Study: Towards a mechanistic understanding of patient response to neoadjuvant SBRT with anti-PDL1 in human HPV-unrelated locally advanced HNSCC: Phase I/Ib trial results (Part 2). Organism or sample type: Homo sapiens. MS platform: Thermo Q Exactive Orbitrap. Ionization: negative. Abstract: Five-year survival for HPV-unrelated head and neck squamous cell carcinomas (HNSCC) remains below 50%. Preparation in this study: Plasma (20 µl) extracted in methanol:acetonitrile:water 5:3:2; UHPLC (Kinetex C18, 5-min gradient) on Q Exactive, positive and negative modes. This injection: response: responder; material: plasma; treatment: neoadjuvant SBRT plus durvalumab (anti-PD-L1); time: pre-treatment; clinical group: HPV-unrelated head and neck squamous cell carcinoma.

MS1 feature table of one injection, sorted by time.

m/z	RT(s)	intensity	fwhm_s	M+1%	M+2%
137.045	57	9.4e3	5	-	-
168.998	57	8.8e3	5	-	-
159.014	58	3.1e4	10	-	-
135.019	58	1.8e4	52	-	-
107.011	58	1.2e4	5	-	-
692.733	58	8.8e3	5	-	-
144.998	58	5.2e4	6	-	-
652.742	58	2.2e4	7	-	-
162.967	59	2.2e4	3	-	-
117.003	59	1.9e4	12	-	-
718.698	59	2.2e4	8	-	-
149.936	59	1.3e4	6	-	-
222.976	59	1.1e4	4	-	-
127.013	60	2.2e4	53	-	-
210.900	60	1.3e4	11	-	-
741.760	60	1.4e4	5	-	-
732.691	60	1.2e4	4	-	-
208.907	60	1.1e4	6	-	-
112.050	60	1.0e4	5	-	-
207.941	60	9.9e3	4	-	-
762.656	60	8.7e3	3	-	-
475.813	60	8.5e3	4	-	-
91.029	60	1.7e5	3	-	-
298.807	60	1.7e5	56	-	-
187.009	60	1.6e5	14	-	-
710.737	60	1.2e5	9	-	-
201.025	60	1.0e5	11	-	-
474.865	60	9.3e4	4	-	-
174.991	60	7.6e4	27	-	-
648.739	60	7.3e4	7	14	25
358.953	60	5.8e4	4	-	-
188.009	60	3.0e4	6	-	-
668.720	60	2.9e4	5	-	-
143.045	60	2.7e4	52	-	-
671.724	60	2.3e4	9	-	-
686.689	60	2.2e4	9	-	-
860.708	60	2.1e4	4	52	49
288.778	60	2.0e4	6	-	-
713.689	60	1.7e4	8	-	-
778.717	60	1.6e4	7	-	-
